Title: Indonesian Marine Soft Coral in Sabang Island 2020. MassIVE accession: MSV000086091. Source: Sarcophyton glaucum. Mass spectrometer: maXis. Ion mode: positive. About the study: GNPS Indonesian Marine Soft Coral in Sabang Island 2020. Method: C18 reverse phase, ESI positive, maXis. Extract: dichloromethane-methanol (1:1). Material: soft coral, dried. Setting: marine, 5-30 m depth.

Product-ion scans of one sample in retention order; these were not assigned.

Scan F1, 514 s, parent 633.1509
No.|m/z|Abund
1|107.062|3.0
2|147.095|6.1
3|161.113|3.8
4|171.093|3.4
5|175.129|3.5
6|185.113|3.3
7|193.051|3.0
8|229.147|4.1
9|250.203|4.5
10|262.238|3.0
11|267.204|2.9
12|301.210|3.0
13|313.203|3.2
14|325.204|8.7
15|326.206|10.6
16|327.220|62.2
17|328.223|19.5
18|329.203|3.1
19|329.228|4.6
20|333.198|2.9
21|341.203|5.9
22|343.177|3.1
23|343.215|5.4
24|345.228|3.5
25|355.066|4.1
26|357.057|4.4
27|369.239|3.0
28|375.208|3.3
29|428.369|9.2
30|487.469|4.4
31|505.472|3.5
32|613.459|5.4
33|629.454|26.3
34|630.455|60.9
35|631.465|61.5
36|633.151|100.0

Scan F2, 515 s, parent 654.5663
No.|m/z|Abund
1|85.000|10.2
2|86.003|1.2
3|95.059|1.3
4|109.075|1.6
5|135.094|2.9
6|144.079|1.8
7|149.112|1.2
8|157.026|1.3
9|161.114|1.3
10|163.129|1.3
11|187.128|1.1
12|189.149|1.0
13|230.175|1.1
14|237.211|2.3
15|239.221|3.0
16|248.186|1.2
17|255.147|1.0
18|255.220|1.2
19|257.235|3.2
20|269.162|1.2
21|297.193|1.0
22|311.208|1.2
23|323.191|1.8
24|325.199|1.2
25|339.188|2.6
26|339.243|13.9
27|341.200|2.5
28|353.204|2.5
29|356.181|1.3
30|398.315|1.8
31|516.479|1.5
32|534.488|1.9
33|534.543|1.5
34|652.464|2.3
35|652.549|7.9
36|654.566|100.0

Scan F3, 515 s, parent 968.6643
No.|m/z|Abund
1|104.080|11.1
2|132.080|4.7
3|146.963|1.5
4|184.056|2.5
5|283.002|2.2
6|314.090|6.8
7|315.095|2.0
8|327.225|2.7
9|543.284|1.7
10|544.361|68.0
11|545.365|25.7
12|546.365|2.9
13|562.373|19.8
14|563.374|10.2
15|564.379|1.4
16|965.540|1.4
17|966.733|1.4
18|968.664|100.0

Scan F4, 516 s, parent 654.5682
No.|m/z|Abund
1|71.056|1.2
2|85.000|15.9
3|97.073|1.6
4|107.061|1.2
5|109.076|1.4
6|119.062|1.3
7|133.079|1.2
8|135.093|2.4
9|144.081|3.1
10|149.112|1.8
11|184.870|1.8
12|189.143|1.2
13|219.197|1.2
14|237.206|4.1
15|239.222|1.4
16|257.234|3.3
17|262.238|2.7
18|276.259|1.4
19|283.176|2.6
20|297.199|1.5
21|311.209|1.2
22|325.205|1.2
23|327.225|1.7
24|339.179|2.0
25|339.245|13.9
26|340.249|3.6
27|341.199|1.8
28|350.282|1.5
29|353.203|2.3
30|355.175|1.6
31|398.317|3.0
32|516.474|1.8
33|534.491|2.2
34|651.431|1.2
35|652.553|8.5
36|654.567|100.0

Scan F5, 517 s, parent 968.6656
No.|m/z|Abund
1|104.081|8.7
2|132.079|3.2
3|184.057|1.6
4|314.088|7.4
5|315.091|2.3
6|544.362|71.9
7|545.366|23.9
8|546.368|4.9
9|562.373|19.4
10|563.371|5.8
11|688.293|1.4
12|966.686|1.7
13|968.665|100.0

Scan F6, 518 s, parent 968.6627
No.|m/z|Abund
1|86.069|1.3
2|104.080|7.6
3|105.086|1.7
4|132.078|4.4
5|178.091|1.3
6|184.056|2.2
7|314.089|7.3
8|399.205|1.2
9|447.209|1.1
10|544.362|51.6
11|545.368|17.2
12|546.374|3.6
13|547.377|1.2
14|562.374|16.9
15|563.377|5.9
16|564.381|2.3
17|631.467|1.2
18|643.433|1.2
19|667.604|1.2
20|688.300|1.4
21|690.299|1.6
22|950.651|1.1
23|965.643|2.1
24|965.706|2.0
25|966.600|1.3
26|968.664|100.0

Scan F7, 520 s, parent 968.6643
No.|m/z|Abund
1|104.081|7.5
2|132.079|7.8
3|178.091|1.5
4|314.092|7.2
5|315.094|4.4
6|544.363|66.7
7|545.365|22.5
8|546.374|4.8
9|562.371|17.1
10|563.376|7.3
11|564.375|2.7
12|643.439|2.3
13|647.466|1.9
14|688.287|1.5
15|766.579|1.7
16|965.701|2.3
17|966.658|1.5
18|968.666|100.0

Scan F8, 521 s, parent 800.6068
No.|m/z|Abund
1|86.068|3.2
2|104.081|12.8
3|132.079|4.2
4|184.055|100.0
5|185.058|13.5
6|309.234|3.5
7|797.498|2.4
8|797.628|5.5
9|798.551|2.6
10|798.632|5.3
11|800.605|78.5

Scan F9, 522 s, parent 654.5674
No.|m/z|Abund
1|85.000|11.2
2|95.057|1.7
3|107.060|1.3
4|121.078|1.3
5|135.094|2.6
6|144.083|2.6
7|149.113|1.7
8|219.200|1.3
9|237.205|2.4
10|239.224|3.4
11|257.234|2.0
12|262.241|8.3
13|275.246|1.4
14|276.253|1.3
15|283.181|1.6
16|296.244|1.5
17|297.196|1.2
18|325.204|1.3
19|339.244|13.1
20|340.251|3.5
21|341.199|1.9
22|353.200|1.2
23|355.177|1.6
24|355.205|1.1
25|357.196|1.1
26|398.319|1.4
27|399.326|1.2
28|516.475|7.2
29|517.489|1.1
30|534.487|5.7
31|595.439|1.1
32|613.459|5.1
33|614.468|3.0
34|651.443|1.1
35|652.550|4.5
36|654.567|100.0

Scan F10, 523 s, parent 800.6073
No.|m/z|Abund
1|104.081|12.7
2|124.975|2.1
3|132.079|5.4
4|184.055|100.0
5|185.058|9.4
6|186.059|2.9
7|797.629|6.6
8|798.637|4.1
9|800.607|79.9

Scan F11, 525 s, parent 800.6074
No.|m/z|Abund
1|86.068|2.1
2|104.081|16.2
3|124.976|2.6
4|132.079|6.8
5|184.055|100.0
6|185.059|8.4
7|186.061|2.2
8|743.473|5.2
9|797.626|7.7
10|798.636|4.4
11|800.606|82.5

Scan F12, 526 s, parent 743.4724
No.|m/z|Abund
1|184.055|100.0
2|185.059|5.3
3|309.229|2.3
4|491.258|12.9
5|492.263|4.4
6|493.275|11.3
7|494.277|2.6
8|495.290|2.8
9|743.473|86.9
